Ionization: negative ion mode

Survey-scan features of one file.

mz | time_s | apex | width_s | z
785.187 | 289 | 8.7e1 | 4 | 1
510.189 | 293 | 9.7e1 | 4 | 1
703.103 | 294 | 3.4e2 | 4 | 1
483.992 | 294 | 2.8e2 | 5 | -
456.001 | 294 | 1.2e2 | 5 | -
737.072 | 294 | 5.1e1 | 4 | -
768.030 | 294 | 4.8e1 | 5 | 1
239.055 | 294 | 3.7e1 | 3 | -
223.045 | 294 | 1.7e3 | 3 | -
732.055 | 294 | 9.6e2 | 4 | 1
164.044 | 294 | 5.5e2 | 4 | 1
224.063 | 294 | 4.0e2 | 5 | -
339.070 | 294 | 3.0e2 | 3 | 1
179.069 | 294 | 2.0e2 | 4 | 1
208.035 | 294 | 2.0e2 | 4 | -
717.081 | 294 | 7.2e1 | 2 | -
439.988 | 294 | 6.5e1 | 4 | -
702.110 | 294 | 6.3e1 | 4 | -
485.002 | 294 | 6.1e1 | 4 | -
748.055 | 294 | 4.7e1 | 3 | -
561.120 | 294 | 4.2e1 | 5 | -
677.129 | 295 | 7.7e2 | 5 | 1
438.992 | 295 | 2.5e2 | 4 | -
427.095 | 295 | 1.9e2 | 10 | -
730.045 | 295 | 1.9e2 | 8 | -
731.052 | 295 | 1.8e2 | 5 | -
701.117 | 295 | 1.2e2 | 4 | -
115.002 | 295 | 1.1e2 | 4 | -
149.023 | 295 | 1.1e2 | 5 | -
222.054 | 295 | 7.9e1 | 5 | -
517.133 | 295 | 6.1e1 | 6 | -
463.933 | 295 | 6.0e1 | 6 | -
401.123 | 295 | 5.8e1 | 5 | -
163.039 | 295 | 3.8e1 | 5 | -
395.004 | 296 | 7.2e1 | 6 | -
577.154 | 297 | 4.1e1 | 5 | -
945.261 | 297 | 4.3e2 | 5 | 1
1285.335 | 298 | 4.7e1 | 4 | 1
533.166 | 299 | 4.7e1 | 5 | -
223.055 | 299 | 7.5e2 | 4 | -
133.013 | 299 | 3.0e2 | 4 | -
115.001 | 299 | 1.5e2 | 4 | -
187.941 | 299 | 3.8e1 | 3 | -
494.078 | 301 | 1.3e2 | 3 | -
357.134 | 303 | 8.3e1 | 4 | -
137.008 | 303 | 5.1e1 | 17 | -
678.125 | 305 | 4.3e1 | 5 | -
416.101 | 307 | 7.3e1 | 5 | -
469.209 | 308 | 6.9e1 | 5 | -
799.204 | 310 | 3.7e2 | 5 | 1
462.077 | 317 | 3.0e3 | 4 | -
478.082 | 317 | 1.1e3 | 6 | 1
464.085 | 317 | 6.7e2 | 5 | 1
789.218 | 317 | 9.8e1 | 8 | 1
463.090 | 318 | 7.0e2 | 4 | -
479.082 | 318 | 1.9e2 | 5 | -
623.153 | 318 | 5.9e1 | 4 | -
116.927 | 320 | 5.7e1 | 46 | -
478.086 | 323 | 6.9e1 | 4 | -
500.151 | 325 | 7.4e1 | 5 | -
591.166 | 326 | 4.0e2 | 5 | 1
247.059 | 326 | 4.9e1 | 6 | -
385.114 | 327 | 6.9e1 | 6 | -
137.008 | 329 | 4.2e1 | 12 | -
137.006 | 333 | 4.9e1 | 3 | -
137.008 | 338 | 4.5e1 | 50 | -
508.098 | 343 | 9.4e1 | 4 | -
591.165 | 345 | 5.6e2 | 6 | 1
736.088 | 345 | 5.4e1 | 5 | -
519.312 | 357 | 3.8e1 | 5 | -
633.251 | 358 | 3.8e1 | 3 | -
546.066 | 359 | 4.7e1 | 3 | -
478.099 | 359 | 1.8e3 | 7 | -
479.110 | 359 | 3.3e2 | 7 | -
480.106 | 359 | 1.4e2 | 7 | -
556.063 | 359 | 6.7e1 | 3 | -
529.017 | 359 | 6.0e1 | 7 | -
476.078 | 360 | 4.5e3 | 6 | -
953.226 | 360 | 1.1e2 | 5 | -
1006.131 | 360 | 7.0e1 | 7 | 1
495.096 | 360 | 6.2e1 | 6 | -
955.218 | 360 | 4.7e1 | 5 | -
969.211 | 360 | 4.5e1 | 6 | -
477.097 | 360 | 1.8e3 | 6 | -
492.095 | 360 | 1.4e3 | 9 | -
575.022 | 360 | 2.9e2 | 7 | 1
975.201 | 360 | 4.7e1 | 5 | -
430.122 | 362 | 3.9e1 | 5 | -
493.103 | 363 | 3.1e2 | 9 | -
494.097 | 363 | 2.6e2 | 9 | -
591.167 | 365 | 7.5e1 | 13 | -
591.173 | 369 | 5.1e1 | 7 | -
137.006 | 371 | 4.3e1 | 8 | -
591.164 | 375 | 3.9e1 | 10 | -
623.192 | 389 | 2.1e2 | 10 | 1
137.007 | 396 | 4.4e1 | 31 | -
645.255 | 400 | 5.9e1 | 7 | 1
444.137 | 407 | 6.7e1 | 6 | -
116.927 | 418 | 8.2e1 | 88 | -
137.008 | 445 | 4.2e1 | 31 | -
